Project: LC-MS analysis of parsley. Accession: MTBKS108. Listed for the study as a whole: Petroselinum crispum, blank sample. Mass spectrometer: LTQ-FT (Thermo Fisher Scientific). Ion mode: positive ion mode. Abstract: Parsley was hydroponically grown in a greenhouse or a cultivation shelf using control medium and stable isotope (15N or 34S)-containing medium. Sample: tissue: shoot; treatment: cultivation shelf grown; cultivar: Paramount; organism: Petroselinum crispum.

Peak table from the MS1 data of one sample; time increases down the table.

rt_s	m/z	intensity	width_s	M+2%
1284	443.652	5.4e4	27	-
1284	519.212	5.2e4	41	-
1284	738.662	4.4e4	23	-
1284	677.022	4.2e4	41	-
1284	833.386	4.1e4	23	-
1284	741.316	4.1e4	25	-
1284	748.643	4.1e4	41	-
1284	247.057	4.0e4	37	-
1284	1124.113	3.9e4	37	-
1286	226.128	1.2e5	17	-
1286	247.058	1.0e5	33	-
1286	307.079	8.8e4	29	-
1286	614.286	7.3e4	11	-
1286	678.203	7.2e4	35	-
1286	644.265	6.6e4	27	-
1286	691.067	6.1e4	9	-
1286	649.249	5.4e4	33	-
1286	561.196	4.5e4	39	-
1286	808.697	4.2e4	17	-
1286	502.600	4.1e4	37	-
1286	286.150	3.9e4	17	-
1286	673.221	3.8e4	41	-
1286	481.134	3.7e4	41	-
1287	325.113	1.1e5	17	-
1287	808.363	6.0e4	19	-
1287	651.747	4.7e4	23	-
1289	637.270	7.9e4	29	-
1289	552.884	6.0e4	8	-
1289	502.619	4.2e4	19	-
1291	540.719	6.1e4	31	-
1293	470.108	1.3e5	39	-
1293	533.223	1.2e5	31	-
1293	209.101	1.2e5	27	-
1293	441.155	8.6e4	35	-
1293	325.113	7.8e4	10	-
1293	340.109	7.2e4	33	-
1293	439.179	6.9e4	33	-
1295	614.301	4.2e4	12	-
1297	552.882	5.1e4	8	-
1297	549.207	4.1e4	12	-
1299	614.291	5.8e4	10	-
1301	510.177	4.8e4	31	-
1373	703.263	4.4e4	94	8
1377	719.237	1.2e5	100	8
1391	728.318	6.5e4	15	7
1391	409.110	3.7e4	15	9
1393	388.181	6.7e4	13	-
1402	610.291	4.5e4	18	-
1402	631.220	4.3e4	18	-
1404	505.249	8.4e4	10	-
1408	384.222	8.0e4	21	-
1416	382.207	4.6e4	15	-
1428	623.275	5.4e4	10	-
1431	758.329	9.9e4	13	9
1431	409.110	7.0e4	19	7
1431	779.258	5.7e4	15	9
1441	420.186	5.9e4	12	-
1445	522.218	4.5e4	20	-
1475	472.239	9.3e4	16	-
1489	649.218	4.3e4	10	-
1495	728.318	4.1e4	12	-
1497	341.144	6.5e4	8	-
1497	707.737	4.4e4	13	-
1497	614.337	4.1e4	8	-
1497	506.224	3.7e4	21	-
1499	265.092	1.3e5	9	-
1499	538.172	8.2e4	15	-
1499	734.193	7.7e4	15	-
1499	515.281	5.1e4	11	-
1499	877.806	4.9e4	13	-
1499	363.126	4.6e4	19	-
1499	705.240	3.8e4	15	23
1501	295.102	1.4e5	13	-
1501	386.202	1.3e5	15	-
1501	703.264	1.3e5	15	10
1501	681.282	1.1e5	11	7
1501	878.309	1.1e5	11	-
1501	1048.379	1.1e5	11	-
1501	549.239	1.1e5	11	-
1501	708.241	1.0e5	13	-
1501	341.144	8.7e4	8	-
1501	1038.447	8.7e4	11	14
1501	737.272	8.7e4	8	-
1501	813.324	7.5e4	9	-
1501	1074.331	6.9e4	15	18
1501	614.347	6.1e4	9	-
1501	830.351	5.8e4	11	-
1501	427.145	5.4e4	11	-
1501	552.911	5.4e4	9	-
1501	691.138	5.1e4	8	-
1501	1045.378	4.9e4	11	24
1501	1047.877	3.9e4	11	-
1501	490.213	3.9e4	11	-
1501	502.650	3.7e4	8	-
1501	863.330	3.7e4	11	-
1505	663.198	6.7e4	12	-
1505	878.266	5.3e4	19	-
1505	614.327	4.8e4	12	-
1505	552.897	3.9e4	15	-
1507	691.117	3.9e4	12	-
1509	654.281	4.8e4	18	-
1531	416.176	6.2e4	35	-
1531	383.145	3.9e4	14	-
1533	314.144	5.5e4	41	-
1533	462.160	4.2e4	12	-
1558	481.105	4.0e4	14	-
1572	297.118	4.3e4	10	-
1572	335.074	3.8e4	14	-
1574	314.144	1.0e5	16	-
1578	382.207	6.4e4	16	-
1578	691.099	3.7e4	18	-
1580	416.176	1.3e5	12	-
1580	568.262	5.5e4	14	-
1580	339.092	5.0e4	12	-
1580	575.256	4.7e4	14	-
1580	361.132	4.3e4	20	-
1582	472.188	7.9e4	18	-
1582	582.739	7.2e4	14	-
1582	223.117	5.1e4	20	-
1582	614.297	4.2e4	30	-
1586	321.094	7.9e4	12	6
1596	300.165	9.1e4	26	-
1598	321.095	1.2e5	20	10
1598	328.196	7.6e4	26	-
1598	305.121	5.4e4	28	-
1602	239.058	5.4e4	18	-
1602	239.057	3.7e4	20	-
1604	552.896	4.9e4	22	-
1606	223.117	1.0e5	22	-
1606	223.116	6.4e4	11	-
1608	575.257	1.4e5	17	-
1608	464.201	1.1e5	15	-
1608	469.186	1.0e5	22	19
1608	679.317	8.3e4	15	-
1608	471.684	8.1e4	17	-
1608	720.250	7.9e4	18	-
1608	686.311	7.9e4	15	-
1608	350.090	7.8e4	15	-
1608	693.794	7.1e4	15	-
1608	614.309	6.7e4	14	-
1608	552.881	5.8e4	22	-
1608	691.096	5.8e4	12	-
1608	691.296	4.8e4	18	-
1608	805.352	4.6e4	15	-
1608	614.323	4.6e4	15	-
1608	562.073	3.8e4	53	-
1608	1120.612	3.8e4	57	-
1610	223.118	1.3e5	22	-
1610	385.170	1.0e5	17	-
1610	361.132	8.1e4	18	-
1610	517.718	5.5e4	51	-
1610	614.740	4.8e4	51	-
1610	519.212	4.7e4	53	-
1610	325.113	4.4e4	15	-
1610	612.647	3.9e4	51	-
1612	561.196	4.8e4	24	-
1612	750.205	4.8e4	50	-
1612	382.207	4.4e4	20	-
1612	691.082	4.3e4	18	-
1612	552.866	4.2e4	16	-
1616	607.281	4.3e4	13	-
1616	321.167	3.8e4	10	-
1616	414.197	3.7e4	15	-
1618	691.107	3.9e4	30	-
1620	552.888	4.1e4	19	-
1623	305.121	4.7e4	19	-
1625	300.165	1.4e5	15	-
1625	321.094	1.2e5	16	-
1625	328.196	9.7e4	17	-
1627	603.225	7.2e4	14	5
1627	448.217	6.3e4	17	-
1640	495.111	6.3e4	22	11
1646	622.234	5.8e4	24	-
1648	312.129	6.6e4	16	-
1650	402.233	3.9e4	18	-
1651	402.197	4.1e4	14	-
1664	614.302	4.4e4	18	-
1664	691.085	4.0e4	16	-
1668	265.091	4.0e4	10	-
1669	619.244	1.1e5	14	-
1669	355.160	9.6e4	18	-
1669	736.272	6.3e4	14	-
1669	559.196	6.1e4	14	-
1669	527.106	5.2e4	47	-
1669	1080.493	4.4e4	14	15
1669	517.213	3.8e4	18	-
1669	841.355	3.8e4	10	-
1669	427.145	3.7e4	14	-
1671	709.313	6.4e4	14	-
1671	577.270	5.7e4	16	-
1671	614.291	4.9e4	6	-
1671	265.092	4.6e4	8	-
1671	552.862	4.1e4	14	-
1671	1116.379	4.0e4	14	-
1671	691.073	4.0e4	10	-
1673	411.113	1.2e5	14	-
1673	666.281	1.1e5	16	8
1673	474.182	1.0e5	14	-
1673	614.332	4.9e4	16	-
1673	828.335	4.2e4	14	-
1676	622.234	5.1e4	14	-
1678	402.233	5.4e4	12	-
1678	624.307	3.7e4	30	-
1679	552.900	3.9e4	16	-
1687	691.105	4.5e4	33	-
1689	614.320	5.7e4	17	-
1689	552.888	5.1e4	27	-
1691	559.196	9.5e4	16	-
1691	377.142	6.3e4	16	-
1691	552.874	4.5e4	15	-
1691	728.286	4.0e4	14	-
1693	355.160	1.4e5	16	-
1693	400.218	1.4e5	18	-
1693	736.272	1.3e5	12	-
1693	913.349	1.2e5	12	-
1693	731.295	1.1e5	16	8
1693	709.313	1.1e5	12	-
1693	265.092	9.0e4	10	-
1693	577.271	8.9e4	14	-
1693	1080.493	8.4e4	12	19
1693	841.356	6.8e4	12	-
1693	427.145	6.2e4	12	-
1693	1116.379	6.2e4	16	-
1693	762.224	5.8e4	16	-
1693	912.845	4.7e4	12	-
1693	751.288	4.5e4	12	24
1693	1087.425	4.4e4	14	-
1693	880.251	3.9e4	18	20
1693	733.271	3.8e4	14	-
1693	649.255	3.8e4	10	-
1693	457.192	3.7e4	16	-
1695	874.392	1.3e5	16	13
1695	614.330	5.9e4	14	-
1695	552.898	5.3e4	14	-
1695	1089.923	4.8e4	12	-
1695	735.768	3.7e4	12	-
1697	552.907	4.8e4	12	-
1697	691.121	4.8e4	10	-
1706	430.207	5.2e4	14	-
1709	490.213	5.9e4	16	-
1709	473.186	5.1e4	16	-
1709	511.142	4.9e4	14	-
1709	512.249	4.1e4	12	-
1709	530.259	3.7e4	14	-
1711	638.265	6.5e4	12	-
1715	550.249	4.6e4	14	-
1715	482.202	4.2e4	12	-
1715	691.096	3.7e4	43	-
1723	614.337	5.7e4	10	-
1723	552.903	4.5e4	16	-
1725	655.244	8.0e4	17	-
1725	614.320	5.9e4	23	-
1725	571.186	4.2e4	14	-
1726	497.114	1.1e5	14	-
1726	333.058	1.0e5	19	10
1726	936.205	9.3e4	16	21
1726	883.293	8.6e4	12	-
1726	611.180	8.6e4	16	-
1726	525.145	7.0e4	16	-
1726	249.061	6.6e4	19	-
1726	642.109	6.6e4	17	15
1726	907.251	6.3e4	16	15
1726	479.103	5.9e4	12	-
1726	552.895	5.6e4	21	-
1726	614.327	5.6e4	19	-
1726	340.160	4.7e4	17	-
1726	691.115	4.4e4	15	-
1726	900.320	3.7e4	12	-
1728	616.157	4.2e4	14	-
1728	231.050	3.9e4	17	-
1730	770.179	9.8e4	17	12
1732	638.265	6.0e4	10	-
1732	614.311	5.3e4	31	-
1732	552.880	4.7e4	13	-
1732	691.093	4.6e4	21	-
1734	460.172	5.8e4	21	-
1736	166.086	4.9e4	13	-
1736	528.244	4.2e4	13	-
1738	462.233	1.1e5	19	-
1738	550.249	5.0e4	13	-
1738	530.260	4.0e4	19	-
1740	526.228	7.9e4	15	-
1740	614.304	5.3e4	15	-
1740	166.086	4.9e4	11	-
1740	552.876	4.5e4	17	-
1741	482.202	8.3e4	11	-
1741	518.223	5.5e4	15	17
1741	614.291	4.7e4	8	-
1741	552.863	4.2e4	17	-
1743	476.212	5.4e4	11	-
1749	384.115	5.7e4	14	-
1751	655.244	7.0e4	12	-
1751	552.884	4.8e4	12	-
1751	691.105	4.7e4	48	-
1753	543.155	9.9e4	14	-
1753	497.114	5.0e4	12	-
1753	249.060	4.9e4	16	-
1753	611.179	4.5e4	16	-
1753	936.204	3.7e4	12	-
1755	666.281	1.1e5	14	9
1757	308.134	3.9e4	18	-
1759	372.186	4.2e4	16	-
1759	614.323	4.2e4	16	-
1781	675.307	7.7e4	12	7
1781	403.136	5.8e4	20	9
1796	497.223	4.6e4	31	-
1804	220.118	4.4e4	31	-
1824	494.187	9.9e4	16	-
1836	335.110	7.1e4	16	-
1836	614.309	3.8e4	16	-
1838	297.154	4.4e4	10	-
1840	465.139	5.1e4	16	-
1842	614.276	4.5e4	12	-
1842	693.318	4.2e4	12	-
1842	552.849	3.7e4	14	-
1845	413.202	8.2e4	26	-
1845	321.082	8.0e4	18	-
1845	751.251	5.2e4	12	-
1845	451.121	5.1e4	18	-
1845	614.282	4.5e4	33	-
1845	889.319	4.4e4	12	-
1845	878.235	4.0e4	12	-
1847	614.298	3.7e4	14	-
1849	691.066	3.7e4	18	-
1853	614.317	4.5e4	5	-
1853	552.891	3.9e4	21	-
1854	335.110	1.4e5	13	9
1854	297.154	1.4e5	17	-
1854	631.257	9.7e4	13	6
1854	552.884	3.7e4	13	-
1856	593.301	7.7e4	13	-
1856	319.136	6.0e4	29	-
1856	763.232	4.0e4	19	-
1858	709.313	9.2e4	21	9
1858	614.299	4.8e4	11	-
1858	691.083	3.8e4	11	-
1861	321.082	6.2e4	12	-
1861	552.868	4.1e4	25	-
1863	614.289	4.2e4	23	-
1865	429.197	5.0e4	14	-
1865	552.856	3.9e4	12	-
1865	691.068	3.7e4	17	-
1868	465.139	5.2e4	14	-
1870	474.254	1.1e5	14	-
1870	467.152	1.1e5	16	8
1870	504.207	4.1e4	12	-
1877	502.176	5.3e4	13	-
1877	425.092	4.3e4	13	-
1888	326.144	4.1e4	31	-
1897	629.171	4.3e4	29	-
1899	392.148	3.9e4	35	-
1903	477.124	4.5e4	14	-
1911	407.095	4.0e4	18	-
1917	480.220	1.4e5	28	-
1927	392.228	1.4e5	22	-
1927	347.170	1.3e5	18	-
1927	369.152	6.6e4	22	-
1927	614.311	4.0e4	10	-
1929	710.359	1.2e5	14	9
1929	731.288	1.2e5	18	6
1929	385.126	1.0e5	22	6
1931	552.877	4.1e4	20	-
1933	614.303	4.7e4	26	-
1933	691.087	4.0e4	26	-
1947	339.092	3.9e4	16	-
1949	413.141	1.1e5	24	-
1949	442.192	5.5e4	28	-
1951	354.118	3.8e4	14	-
1953	413.202	4.1e4	14	-
1955	471.207	7.4e4	28	-
1961	339.092	3.8e4	14	-
1963	676.744	4.1e4	18	-
1965	676.544	4.1e4	16	-
1969	354.176	6.7e4	32	-
1969	694.313	6.3e4	12	-
1969	614.280	4.7e4	12	-
1971	347.074	1.1e5	34	8
1971	497.114	1.0e5	30	-
1971	639.211	9.1e4	18	6
1971	539.161	7.5e4	30	-
1971	249.061	5.9e4	32	-
1971	925.340	5.6e4	14	19
1971	479.103	5.4e4	16	-
1971	331.100	5.2e4	24	-
1971	670.141	4.6e4	30	-
1971	978.252	4.3e4	14	30
1971	552.854	4.0e4	12	-
1973	949.299	3.9e4	16	-
1975	503.187	4.3e4	18	-
1977	664.302	4.7e4	20	-
1979	647.276	1.3e5	20	-
1981	609.239	6.5e4	26	-
1981	759.312	3.9e4	26	-
1983	614.298	5.1e4	12	-
1983	552.875	4.4e4	22	-
1983	691.085	4.1e4	24	-
1987	647.239	5.0e4	16	-
1989	327.148	4.1e4	10	-
1993	758.308	1.1e5	28	-
1999	513.208	5.2e4	14	-
